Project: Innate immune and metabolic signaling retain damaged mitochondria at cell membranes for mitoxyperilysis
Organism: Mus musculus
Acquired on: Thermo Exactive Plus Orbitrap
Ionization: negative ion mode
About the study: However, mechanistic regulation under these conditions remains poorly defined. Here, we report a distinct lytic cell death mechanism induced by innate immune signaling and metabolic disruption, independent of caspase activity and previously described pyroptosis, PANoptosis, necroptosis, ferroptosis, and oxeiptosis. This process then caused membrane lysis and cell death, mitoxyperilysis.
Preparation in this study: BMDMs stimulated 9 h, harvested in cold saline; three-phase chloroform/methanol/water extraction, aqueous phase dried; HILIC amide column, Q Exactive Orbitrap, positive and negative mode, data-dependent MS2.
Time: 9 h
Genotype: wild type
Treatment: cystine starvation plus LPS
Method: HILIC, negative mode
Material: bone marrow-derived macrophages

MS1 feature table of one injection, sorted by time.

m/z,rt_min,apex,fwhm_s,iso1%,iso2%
592.9857,19.62,1.7e5,24,-,-
386.0208,19.62,1.5e5,36,-,-
311.9839,19.62,1.3e5,26,-,-
341.9735,19.62,1.2e5,41,-,-
342.9785,19.62,1.0e5,50,-,-
141.0527,19.62,9.9e4,33,-,-
393.9867,19.62,9.3e4,19,-,-
633.9556,19.62,8.3e4,19,-,-
557.9934,19.62,6.8e4,26,-,-
350.9450,19.62,4.1e4,36,-,-
406.9977,19.66,1.3e5,24,-,-
448.0037,19.66,1.0e5,19,-,-
342.2000,19.66,6.6e4,70,-,-
402.9942,19.66,6.4e4,36,-,-
290.0017,19.66,6.4e4,29,-,-
306.0662,19.70,1.0e6,9,-,-
759.0967,19.70,9.6e5,9,-,-
327.5522,19.70,9.0e5,9,-,-
333.5300,19.70,7.3e5,12,-,-
355.0099,19.70,6.2e5,9,22,-
326.0424,19.70,6.1e5,9,-,-
689.0484,19.70,6.0e5,9,-,-
841.1005,19.70,5.8e5,9,-,-
317.0571,19.70,5.1e5,9,-,-
344.5210,19.70,3.9e5,9,-,-
304.0606,19.70,3.6e5,9,-,-
691.0436,19.70,3.5e5,9,-,-
391.1468,19.70,3.5e5,9,-,-
328.0480,19.70,3.3e5,12,-,-
419.5418,19.70,3.0e5,7,-,-
335.0241,19.70,2.9e5,9,-,-
667.0650,19.70,2.8e5,12,-,-
356.0080,19.70,2.7e5,9,-,-
272.0885,19.70,2.7e5,9,-,-
771.0526,19.70,2.3e5,9,-,-
306.0762,19.70,2.3e5,12,-,-
711.0301,19.70,2.3e5,9,-,-
303.0124,19.70,2.0e5,33,-,-
266.0878,19.70,1.9e5,17,-,-
328.0579,19.70,1.7e5,9,-,-
669.0603,19.70,1.6e5,10,-,-
259.9702,19.70,1.4e5,50,-,-
853.0559,19.70,1.3e5,9,-,-
361.9962,19.70,1.0e5,12,-,-
285.1312,19.70,1.0e5,9,-,-
128.0353,19.70,8.6e4,14,-,-
260.1360,19.74,5.7e5,14,13,-
342.1393,19.74,3.1e5,14,-,-
385.9376,19.74,1.3e5,43,-,-
620.4961,19.74,1.2e5,10,-,-
424.1424,19.74,1.2e5,14,-,-
588.1486,19.74,6.5e4,10,-,-
463.9986,19.74,6.4e4,31,-,-
73.0291,19.78,5.6e5,148,-,-
485.6670,19.78,4.7e5,7,45,-
426.1609,19.78,1.2e5,10,-,-
591.0248,19.78,8.9e4,19,-,-
642.9923,19.78,5.9e4,10,-,-
284.9617,19.78,5.4e4,29,-,-
846.7962,19.82,2.4e5,12,71,-
807.2610,19.82,1.1e5,7,-,-
506.1448,19.82,9.0e4,14,-,-
141.0634,19.82,6.0e4,36,-,-
244.9999,19.82,5.6e4,24,-,-
274.1517,19.86,6.8e5,14,12,-
356.1547,19.86,2.0e5,14,-,-
140.9729,19.86,1.4e5,14,-,-
438.1579,19.86,9.7e4,10,-,-
348.0911,19.86,6.7e4,12,-,-
530.0063,19.86,6.7e4,34,-,-
485.9802,19.86,6.4e4,62,-,-
756.7615,19.90,2.7e5,12,-,-
757.1617,19.90,2.1e5,10,-,-
630.6319,19.90,1.6e5,10,-,-
630.4647,19.90,1.3e5,10,-,-
240.9938,19.90,8.8e4,7,-,-
727.0112,19.90,6.6e4,10,-,-
176.9836,19.90,5.5e4,14,-,-
480.9996,19.94,9.0e5,17,12,47
447.0621,19.94,6.8e5,12,18,14
502.9814,19.94,4.9e5,14,10,36
646.2209,19.94,4.1e5,17,26,-
524.9631,19.94,3.0e5,17,-,-
244.1410,19.94,2.0e5,15,-,-
829.2726,19.94,1.8e5,12,-,-
141.0611,19.94,1.6e5,24,-,-
586.1982,19.94,1.5e5,17,-,-
642.1463,19.94,1.3e5,12,-,-
606.9670,19.94,1.3e5,22,-,-
239.9961,19.94,1.2e5,19,-,-
668.2024,19.94,1.1e5,10,-,-
688.9727,19.94,1.1e5,12,-,-
628.2103,19.94,1.1e5,17,-,-
724.1505,19.94,6.5e4,10,-,-
729.2588,19.94,5.9e4,12,-,-
196.4803,19.94,5.6e4,14,-,-
610.9881,19.94,5.1e4,31,-,-
314.1330,19.98,8.4e5,15,11,-
396.1360,19.98,3.6e5,15,-,-
478.1387,19.98,2.2e5,15,-,-
560.1423,19.98,1.8e5,10,-,-
301.1626,19.98,1.8e5,12,-,-
141.0002,19.98,1.6e5,12,-,-
526.9584,19.98,1.3e5,14,-,-
318.5113,19.98,1.0e5,12,-,-
326.1444,19.98,8.3e4,14,-,-
140.9708,19.98,8.1e4,22,-,-
144.0245,19.98,6.8e4,19,-,-
750.2082,19.98,5.5e4,15,-,-
484.9922,19.98,5.0e4,12,-,-
516.0117,19.98,4.3e4,17,-,-
302.1465,20.02,4.3e5,12,-,-
263.0120,20.02,3.1e5,93,-,-
324.1286,20.02,1.9e5,10,-,-
346.0186,20.02,7.3e4,15,-,-
140.9738,20.02,5.9e4,17,-,-
806.1547,20.02,4.0e4,10,-,-
434.1777,20.06,1.7e5,7,-,-
204.9880,20.06,1.7e5,34,-,-
756.0836,20.06,1.0e5,27,-,-
313.9812,20.06,6.4e4,56,-,-
838.0872,20.06,5.8e4,19,-,-
74.0243,20.06,4.6e4,31,-,-
141.0643,20.06,3.7e4,19,-,-
310.1127,20.06,3.7e4,19,-,-
428.0676,20.10,6.8e5,34,15,-
510.0702,20.10,4.4e5,32,18,-
346.0645,20.10,3.0e5,36,13,-
486.6926,20.10,2.6e5,12,-,-
592.0739,20.10,2.3e5,32,22,-
406.0856,20.10,2.2e5,34,-,-
651.2129,20.10,1.7e5,10,68,-
674.0796,20.10,1.7e5,29,21,-
296.1224,20.10,1.5e5,15,-,-
122.9852,20.10,1.5e5,49,-,-
286.9910,20.10,1.3e5,36,-,-
180.9567,20.10,8.7e4,46,-,-
140.9934,20.10,5.1e4,22,-,-
460.1287,20.10,3.9e4,10,-,-
480.1829,20.14,9.7e5,15,18,4
562.1865,20.14,3.1e5,15,-,-
324.0826,20.14,2.7e5,39,14,-
283.2638,20.14,1.1e5,135,-,-
644.1903,20.14,8.6e4,15,-,-
368.9942,20.14,6.8e4,24,-,-
502.1648,20.14,5.8e4,12,-,-
250.0457,20.14,5.6e4,12,-,-
105.9548,20.14,5.4e4,42,-,-
282.1068,20.14,5.3e4,15,-,-
434.0087,20.14,5.0e4,36,-,-
509.0652,20.14,4.2e4,17,-,-
144.0664,20.14,3.9e4,46,-,-
355.1596,20.18,1.0e6,10,12,-
590.1817,20.18,4.7e5,10,53,-
274.1403,20.18,3.9e5,15,-,-
437.1624,20.18,2.6e5,10,-,-
519.1676,20.18,2.4e5,12,33,-
398.1303,20.18,8.5e4,10,-,-
701.2459,20.18,6.9e4,15,-,-
182.0437,20.18,6.8e4,15,-,-
666.1724,20.18,6.3e4,15,-,-
113.0244,20.18,6.3e4,24,-,-
601.1696,20.18,6.2e4,10,-,-
352.0058,20.18,6.0e4,46,-,-
248.9864,20.18,5.9e4,32,-,-
631.1845,20.18,5.1e4,10,-,-
599.7040,20.22,3.6e5,12,55,-
540.1741,20.22,3.3e5,12,47,-
560.1718,20.22,1.3e5,10,-,-
715.6920,20.22,1.1e5,10,-,-
357.1888,20.22,1.1e5,15,-,-
835.2863,20.22,8.8e4,10,-,-
161.0455,20.22,7.0e4,10,-,-
683.1748,20.22,6.6e4,10,-,-
141.0535,20.22,4.9e4,41,-,-
629.7161,20.26,2.7e5,10,59,-
260.1247,20.26,1.2e5,17,-,-
888.2884,20.26,8.5e4,10,-,-
141.0600,20.26,8.4e4,12,-,-
288.1309,20.26,8.0e4,10,-,-
318.9741,20.26,5.4e4,27,-,-
246.1455,20.30,7.3e5,15,11,-
328.1486,20.30,3.1e5,15,11,-
410.1515,20.30,8.7e4,12,-,-
258.0467,20.30,6.2e4,32,-,-
202.1198,20.30,5.1e4,7,-,-
318.0681,20.30,4.6e4,24,-,-
458.6618,20.34,2.6e5,7,-,-
650.7212,20.34,1.2e5,12,-,-
171.0274,20.34,1.0e5,49,-,-
201.0199,20.34,9.8e4,70,-,-
398.9815,20.34,6.7e4,34,-,-
506.1446,20.34,5.9e4,10,-,-
340.0499,20.34,5.6e4,17,-,-
266.0779,20.34,4.1e4,34,-,-
166.0509,20.34,3.9e4,42,-,-
342.1392,20.38,3.0e5,15,10,-
458.2364,20.38,2.8e5,15,-,-
559.7227,20.38,1.6e5,10,49,-
230.1255,20.38,1.5e5,15,-,-
828.2887,20.38,1.3e5,7,-,-
769.5966,20.38,1.2e5,10,-,-
143.9911,20.38,1.1e5,39,-,-
301.1628,20.38,1.0e5,17,-,-
803.2788,20.38,9.3e4,12,50,-
424.1424,20.38,9.0e4,12,-,-
480.9845,20.38,4.6e4,32,-,-
121.0138,20.38,4.4e4,47,-,-
540.2388,20.38,4.2e4,10,-,-
752.7540,20.38,4.0e4,15,-,-
176.9836,20.38,3.9e4,72,-,-
99.0063,20.42,6.0e5,49,-,-
479.6852,20.42,5.8e5,7,-,-
298.1381,20.42,4.6e5,15,12,-
181.0093,20.42,3.6e5,67,-,-
179.0380,20.42,3.4e5,34,-,-
432.2094,20.42,1.0e5,10,-,-
380.1414,20.42,9.8e4,10,-,-
316.9785,20.42,9.1e4,39,-,-
312.1285,20.42,8.2e4,12,-,-
351.1115,20.42,4.8e4,17,-,-
265.0744,20.46,3.8e5,82,-,-
236.0650,20.46,2.7e5,37,-,-
267.0900,20.46,1.0e5,34,-,-
378.1255,20.46,9.3e4,15,-,-
225.0852,20.46,7.4e4,10,-,-
301.0512,20.46,6.8e4,41,-,-
460.1286,20.46,6.6e4,10,-,-
103.0400,20.46,4.4e4,120,-,-
228.0641,20.46,3.9e4,42,-,-
134.0472,20.50,3.1e5,56,-,-
566.6939,20.50,2.1e5,15,63,-
221.0305,20.50,1.8e5,44,-,-
836.9567,20.50,1.6e5,10,111,-
203.1036,20.50,9.7e4,22,-,-
319.0942,20.50,5.6e4,27,-,-
356.1030,20.50,4.3e4,22,-,-
530.1716,20.54,4.8e5,12,20,-
557.1780,20.54,2.8e5,12,38,-
381.0089,20.54,1.4e5,12,-,-
612.1769,20.54,8.8e4,10,-,-
141.0004,20.54,8.5e4,22,-,-
867.4917,20.54,8.0e4,15,96,-
463.0119,20.54,6.3e4,12,-,-
531.6903,20.59,5.5e5,10,-,-
299.0057,20.59,3.9e5,12,-,-
296.1225,20.59,3.3e5,20,-,-
326.1442,20.59,2.1e5,15,-,-
856.5011,20.59,2.1e5,20,104,-
706.2430,20.59,1.9e5,20,27,-
607.7013,20.59,1.8e5,10,56,-
687.1988,20.59,1.4e5,12,22,-
487.1723,20.59,7.5e4,10,-,-
561.7016,20.59,6.2e4,10,-,-
174.9923,20.59,6.1e4,12,-,-
788.2464,20.59,5.8e4,10,-,-
258.1565,20.59,5.6e4,10,-,-
197.0930,20.59,5.6e4,76,-,-
864.6182,20.59,4.0e4,10,-,-
196.9943,20.63,7.8e5,12,-,-
287.1470,20.63,3.4e5,12,11,-
503.1610,20.63,2.1e5,12,-,-
766.2657,20.63,1.7e5,12,35,-
587.1829,20.63,1.5e5,12,26,-
118.0510,20.63,1.5e5,22,-,-
545.1708,20.63,1.4e5,12,-,-
104.0353,20.63,1.3e5,17,-,-
383.1193,20.63,1.2e5,10,-,-
197.9938,20.63,5.1e4,15,-,-
534.0759,20.63,4.9e4,12,-,-
178.9836,20.63,4.8e4,12,-,-
120.0165,20.63,4.7e4,112,-,-
245.1383,20.63,3.7e4,10,-,-
498.6804,20.67,8.0e5,10,37,-
154.9474,20.67,2.3e5,15,-,-
656.3272,20.67,1.9e5,10,99,-
422.2141,20.67,7.0e4,10,-,-
173.9574,20.67,4.7e4,40,-,-
657.3304,20.67,4.5e4,10,-,-
232.9244,20.67,4.2e4,12,-,-
237.0912,20.71,3.5e5,85,7,-
742.2195,20.71,3.1e5,15,33,29
854.9662,20.71,6.3e4,10,-,-
815.9670,20.71,5.7e4,7,-,-
270.1567,20.71,5.5e4,35,-,-
74.0244,20.71,4.9e4,75,-,-
855.3008,20.71,4.6e4,25,-,-
842.2888,20.71,3.9e4,17,-,-
145.0619,20.71,3.7e4,50,-,-
65.0140,20.71,3.7e4,124,-,-
552.7136,20.75,3.7e5,10,50,-
890.9734,20.75,2.8e5,12,134,-
560.2023,20.75,1.3e5,15,45,-
280.0352,20.75,9.5e4,30,-,-
323.0776,20.75,8.4e4,25,-,-
321.1300,20.75,7.6e4,25,-,-
847.2638,20.75,4.2e4,12,-,-
426.0218,20.79,2.3e5,75,11,-
482.2540,20.79,7.6e4,91,41,-
347.0396,20.79,7.2e4,72,-,-
422.1778,20.79,6.6e4,15,-,-
318.5113,20.79,5.9e4,40,-,-
154.0275,20.79,5.8e4,40,-,-
402.9947,20.79,4.9e4,72,-,-
202.1197,20.83,5.3e5,15,7,-
680.7330,20.83,5.1e5,12,58,-
129.0194,20.83,3.3e5,47,-,-
473.6672,20.83,2.9e5,7,39,-
133.0143,20.83,2.6e5,55,-,-
621.2027,20.83,1.8e5,10,57,-
442.0167,20.83,1.7e5,85,-,-
600.1952,20.83,9.3e4,10,-,-
671.2092,20.83,7.2e4,10,-,-
398.1303,20.83,7.0e4,10,-,-
561.7018,20.83,6.2e4,10,-,-
88.9878,20.83,5.9e4,62,-,-
147.0298,20.83,5.9e4,67,-,-
641.1991,20.83,5.0e4,10,-,-
191.0673,20.83,4.9e4,72,-,-
575.6992,20.83,4.3e4,10,-,-
579.1914,20.83,4.3e4,15,-,-
323.0981,20.83,4.2e4,10,-,-
205.0829,20.83,3.9e4,37,-,-
85.0293,20.88,3.7e5,85,-,-
239.0164,20.88,2.7e5,50,-,-
567.7200,20.88,1.9e5,12,51,-
117.0193,20.88,1.7e5,90,-,-
293.1754,20.88,1.7e5,87,-,-
217.9889,20.88,1.4e5,65,-,-
96.9601,20.88,1.2e5,85,-,-
134.8661,20.88,1.1e5,32,-,-
710.7434,20.88,9.9e4,10,-,-
146.0458,20.88,9.6e4,67,-,-
308.0984,20.88,8.5e4,90,-,-
229.0115,20.88,7.8e4,80,-,-
288.1309,20.88,7.0e4,30,-,-
174.0407,20.88,6.6e4,50,-,-
323.0283,20.88,6.2e4,65,-,-
237.9884,20.88,5.9e4,42,-,-
132.0302,20.88,5.0e4,77,-,-
634.1911,20.88,4.0e4,10,-,-
161.0455,20.88,3.9e4,65,-,-
515.6243,20.92,2.3e5,10,-,-
498.6553,20.92,2.1e5,10,-,-
125.8992,20.92,2.1e5,30,-,-
731.7482,20.92,2.1e5,15,55,-
298.1381,20.92,1.7e5,17,-,-
306.0762,20.92,1.5e5,67,-,-
195.0509,20.92,1.2e5,87,-,-
260.1247,20.92,1.1e5,37,-,-
598.2827,20.92,9.8e4,17,32,-
571.7101,20.92,8.5e4,10,-,-
895.8375,20.92,8.2e4,10,42,-
516.1257,20.92,6.5e4,10,-,-
811.2947,20.92,6.2e4,20,-,-
217.1326,20.92,5.2e4,15,-,-
120.0124,20.92,4.9e4,37,-,-
314.1120,20.92,4.8e4,15,-,-
171.0662,20.92,4.6e4,122,-,-
238.1171,20.92,3.7e4,15,-,-
782.2733,20.96,2.9e5,12,71,-
116.9285,20.96,9.1e4,40,-,-
854.6318,20.96,7.4e4,25,-,-
172.1455,20.96,4.4e4,15,-,-
808.2753,21.00,1.8e5,15,35,12
484.1666,21.00,8.5e4,17,62,-
433.6428,21.00,5.9e4,12,-,-
233.0776,21.00,5.6e4,60,-,-
160.0615,21.00,5.3e4,15,-,-
722.7434,21.00,4.8e4,10,-,-
403.6325,21.00,4.3e4,12,-,-
100.0403,21.00,4.1e4,20,-,-
647.7215,21.04,8.8e5,10,55,-
567.7021,21.04,6.8e5,10,48,-
539.6877,21.04,1.8e5,10,46,-
568.6918,21.04,6.3e4,10,-,-
259.1408,21.08,1.0e6,15,9,-
94.9805,21.08,7.0e5,90,-,-
191.0198,21.08,5.8e5,70,-,-
61.9878,21.08,3.0e5,90,-,-
640.7501,21.08,7.9e4,10,52,-
344.1938,21.08,7.8e4,12,-,-
242.1507,21.08,5.4e4,37,-,-
883.8132,21.08,5.1e4,15,70,-
554.6534,21.08,4.1e4,10,-,-
833.2883,21.08,3.7e4,12,-,-
560.6945,21.12,8.2e5,10,42,-
888.8300,21.12,1.8e5,8,70,-
781.7814,21.12,1.1e5,10,-,-
794.8955,21.12,6.9e4,13,82,-
810.9598,21.12,5.9e4,22,-,-
198.9832,21.12,4.7e4,75,-,-
623.3477,21.12,4.5e4,13,69,-
820.9515,21.12,4.0e4,22,161,-
811.6298,21.12,3.8e4,12,-,-
688.7305,21.17,1.7e5,10,61,-
638.2053,21.17,1.0e5,10,64,-
869.7736,21.17,8.8e4,10,137,-
816.2784,21.17,4.5e4,18,108,-
560.7122,21.21,4.3e5,13,45,-
